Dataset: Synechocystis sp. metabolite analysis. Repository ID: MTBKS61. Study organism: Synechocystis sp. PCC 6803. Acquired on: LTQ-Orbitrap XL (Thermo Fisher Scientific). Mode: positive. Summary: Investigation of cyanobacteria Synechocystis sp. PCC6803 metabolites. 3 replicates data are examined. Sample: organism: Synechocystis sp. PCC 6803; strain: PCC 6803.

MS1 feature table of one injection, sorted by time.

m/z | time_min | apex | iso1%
862.2232 | 12.47 | 4.9e4 | -
1051.3436 | 12.47 | 4.8e4 | 105
865.9672 | 12.47 | 3.6e4 | 152
870.2114 | 12.47 | 3.5e4 | 55
246.1447 | 12.47 | 3.0e4 | -
175.1077 | 12.52 | 1.9e5 | -
506.1512 | 12.52 | 1.2e5 | -
866.2177 | 12.52 | 4.8e4 | 68
732.2581 | 12.52 | 3.6e4 | -
1826.4854 | 12.57 | 1.9e5 | 176
325.0150 | 12.57 | 1.8e5 | -
1225.6550 | 12.57 | 1.0e5 | 126
803.2567 | 12.61 | 2.1e5 | -
1294.3473 | 12.61 | 1.9e5 | 156
1941.5181 | 12.61 | 1.9e5 | -
421.1134 | 12.61 | 1.6e5 | -
1302.3426 | 12.61 | 1.1e5 | -
276.1011 | 12.61 | 7.9e4 | -
600.6217 | 12.64 | 2.0e5 | -
1371.0349 | 12.64 | 1.8e5 | 125
203.1390 | 12.64 | 1.7e5 | -
926.9495 | 12.64 | 1.3e5 | -
579.1788 | 12.64 | 1.2e5 | -
478.1044 | 12.68 | 2.0e5 | -
230.0524 | 12.68 | 1.7e5 | -
497.0783 | 12.68 | 1.5e5 | -
1270.0415 | 12.68 | 1.5e5 | -
1306.0354 | 12.72 | 2.1e5 | -
459.0982 | 12.72 | 1.8e5 | -
317.1374 | 12.72 | 1.7e5 | -
1471.0793 | 12.72 | 1.4e5 | -
230.0465 | 12.72 | 1.3e5 | -
463.1225 | 12.72 | 1.2e5 | -
1075.4251 | 12.72 | 1.1e5 | -
1739.4751 | 12.75 | 2.2e5 | 69
1284.3309 | 12.75 | 2.2e5 | -
1311.3774 | 12.75 | 2.2e5 | -
1758.8157 | 12.75 | 2.1e5 | -
1687.8041 | 12.75 | 2.0e5 | -
1318.7044 | 12.75 | 2.0e5 | -
261.1113 | 12.75 | 1.9e5 | -
1165.6635 | 12.75 | 1.9e5 | -
1547.4342 | 12.75 | 1.9e5 | -
1843.5199 | 12.75 | 1.9e5 | -
1463.7531 | 12.75 | 1.9e5 | -
1389.0499 | 12.75 | 1.8e5 | -
1383.5717 | 12.75 | 1.8e5 | -
1464.0855 | 12.75 | 1.8e5 | -
1542.4242 | 12.75 | 1.7e5 | -
1739.9786 | 12.75 | 1.7e5 | -
1695.1326 | 12.75 | 1.7e5 | -
1304.7015 | 12.75 | 1.7e5 | 171
1730.4620 | 12.75 | 1.7e5 | 209
1471.4122 | 12.75 | 1.6e5 | -
1541.7574 | 12.75 | 1.6e5 | -
1536.7473 | 12.75 | 1.6e5 | -
1627.9228 | 12.75 | 1.6e5 | 136
1164.0113 | 12.75 | 1.6e5 | -
1618.7768 | 12.75 | 1.4e5 | -
1464.4182 | 12.75 | 1.4e5 | -
1845.4902 | 12.75 | 1.4e5 | -
1688.1395 | 12.79 | 2.1e5 | 81
688.1646 | 12.79 | 2.1e5 | -
688.2177 | 12.79 | 1.8e5 | -
821.6977 | 12.79 | 1.8e5 | -
1511.8870 | 12.79 | 1.7e5 | 154
1460.0612 | 12.79 | 1.6e5 | -
1236.3413 | 12.79 | 1.6e5 | -
459.1097 | 12.79 | 1.4e5 | -
692.1833 | 12.79 | 1.4e5 | -
1041.4791 | 12.79 | 1.1e5 | -
459.1548 | 12.79 | 1.0e5 | -
1548.1005 | 12.82 | 2.1e5 | -
821.2506 | 12.82 | 2.0e5 | -
1395.4192 | 12.82 | 1.9e5 | -
1394.7251 | 12.82 | 1.9e5 | -
1471.7459 | 12.82 | 1.9e5 | -
1319.0375 | 12.82 | 1.7e5 | -
1737.5009 | 12.82 | 1.7e5 | -
1395.0584 | 12.82 | 1.7e5 | 224
1623.9416 | 12.82 | 1.7e5 | 201
459.1036 | 12.82 | 1.6e5 | -
1624.1234 | 12.82 | 1.5e5 | 227
1312.6938 | 12.82 | 1.4e5 | -
1623.7882 | 12.82 | 1.3e5 | -
1241.6837 | 12.82 | 1.2e5 | -
592.6356 | 12.86 | 2.1e5 | -
1155.5105 | 12.89 | 2.1e5 | -
1384.0706 | 12.89 | 1.7e5 | -
421.1134 | 12.89 | 1.6e5 | -
1067.4048 | 12.89 | 1.5e5 | 41
691.2372 | 12.93 | 1.7e5 | -
268.0249 | 12.93 | 1.6e5 | -
579.1788 | 12.93 | 1.4e5 | -
293.0776 | 12.93 | 7.7e4 | -
617.3005 | 12.93 | 6.4e4 | -
253.0504 | 12.93 | 6.3e4 | -
325.0150 | 12.97 | 1.6e5 | -
732.1571 | 12.97 | 1.4e5 | -
328.0460 | 12.97 | 1.1e5 | -
1143.3095 | 12.97 | 1.0e5 | -
579.0901 | 12.97 | 8.7e4 | -
268.0161 | 12.97 | 7.5e4 | -
1050.9688 | 12.97 | 6.2e4 | -
503.0949 | 13.01 | 1.9e5 | -
506.1648 | 13.01 | 8.6e4 | -
252.0567 | 13.01 | 7.3e4 | -
311.9944 | 13.01 | 5.8e4 | -
1045.4063 | 13.01 | 5.3e4 | -
474.1751 | 13.01 | 5.1e4 | -
570.8266 | 13.01 | 3.5e4 | -
194.1175 | 13.01 | 3.2e4 | -
184.1120 | 13.01 | 2.9e4 | -
245.1131 | 13.05 | 2.1e5 | -
351.1201 | 13.05 | 1.5e5 | -
219.1339 | 13.05 | 1.3e5 | -
382.0290 | 13.05 | 1.1e5 | 17
935.9369 | 13.05 | 9.8e4 | 93
199.1805 | 13.05 | 7.2e4 | -
180.0516 | 13.05 | 6.9e4 | -
1104.7059 | 13.05 | 5.8e4 | -
547.9352 | 13.05 | 5.7e4 | -
601.0720 | 13.05 | 4.6e4 | -
172.1525 | 13.05 | 4.5e4 | -
235.1744 | 13.05 | 4.3e4 | -
1123.7368 | 13.05 | 4.1e4 | -
445.1388 | 13.05 | 3.8e4 | -
378.0434 | 13.05 | 3.7e4 | -
810.3732 | 13.05 | 3.6e4 | 87
163.1328 | 13.05 | 3.2e4 | -
376.1171 | 13.05 | 3.2e4 | -
1711.9537 | 13.10 | 1.9e5 | -
1119.7264 | 13.10 | 1.7e5 | 36
194.0672 | 13.10 | 1.5e5 | -
1713.9588 | 13.10 | 1.2e5 | -
167.0128 | 13.10 | 7.9e4 | -
1147.7574 | 13.10 | 7.1e4 | 46
368.1273 | 13.10 | 6.9e4 | -
342.0204 | 13.10 | 6.8e4 | -
173.0921 | 13.10 | 6.8e4 | -
1110.6657 | 13.10 | 6.6e4 | -
1721.4546 | 13.10 | 6.1e4 | -
235.1857 | 13.10 | 6.0e4 | -
843.4539 | 13.10 | 5.7e4 | 52
1719.9495 | 13.10 | 5.4e4 | -
294.2637 | 13.10 | 5.1e4 | -
1146.9702 | 13.10 | 4.9e4 | 173
810.4468 | 13.10 | 4.6e4 | 89
236.1777 | 13.10 | 4.5e4 | -
810.3851 | 13.10 | 4.5e4 | -
175.1311 | 13.10 | 4.4e4 | -
384.3945 | 13.10 | 4.2e4 | -
352.1126 | 13.10 | 4.2e4 | -
252.2168 | 13.10 | 4.2e4 | -
411.2032 | 13.10 | 3.7e4 | -
290.0746 | 13.10 | 3.7e4 | -
323.0637 | 13.10 | 3.6e4 | -
818.4121 | 13.10 | 3.4e4 | 104
1723.9473 | 13.10 | 3.2e4 | 64
410.0078 | 13.10 | 3.1e4 | -
266.2324 | 13.10 | 3.1e4 | -
1115.0533 | 13.10 | 3.0e4 | 90
553.2610 | 13.14 | 1.1e5 | 82
249.2059 | 13.14 | 9.0e4 | -
586.6349 | 13.14 | 7.7e4 | 99
178.0354 | 13.14 | 6.7e4 | -
168.9896 | 13.14 | 5.8e4 | -
615.4036 | 13.14 | 5.5e4 | -
248.0318 | 13.14 | 4.9e4 | -
1723.4466 | 13.14 | 4.8e4 | 54
1360.7596 | 13.14 | 4.5e4 | 151
1217.8046 | 13.14 | 4.0e4 | 164
1123.6292 | 13.14 | 3.6e4 | 89
415.1975 | 13.18 | 1.2e5 | 37
170.0964 | 13.18 | 1.1e5 | -
1016.4159 | 13.18 | 1.1e5 | 47
415.4483 | 13.18 | 9.4e4 | -
391.2841 | 13.18 | 8.7e4 | -
421.0950 | 13.18 | 6.9e4 | -
551.3514 | 13.18 | 6.6e4 | 68
812.9195 | 13.18 | 6.1e4 | -
391.0845 | 13.18 | 5.6e4 | -
548.2695 | 13.18 | 4.5e4 | -
562.3360 | 13.18 | 3.6e4 | 64
541.9492 | 13.18 | 3.5e4 | -
810.8769 | 13.18 | 3.2e4 | -
1146.7541 | 13.21 | 1.2e5 | -
238.1525 | 13.21 | 4.8e4 | -
187.1077 | 13.21 | 4.3e4 | -
994.4340 | 13.21 | 3.8e4 | 46
349.1103 | 13.21 | 3.7e4 | -
534.9362 | 13.21 | 3.4e4 | -
217.1295 | 13.25 | 1.2e5 | -
541.6150 | 13.25 | 9.6e4 | -
1055.5932 | 13.25 | 5.5e4 | 45
210.0621 | 13.25 | 5.1e4 | -
1421.7768 | 13.25 | 3.8e4 | -
411.4538 | 13.25 | 3.4e4 | -
1081.2195 | 13.25 | 3.4e4 | -
198.0621 | 13.25 | 3.1e4 | -
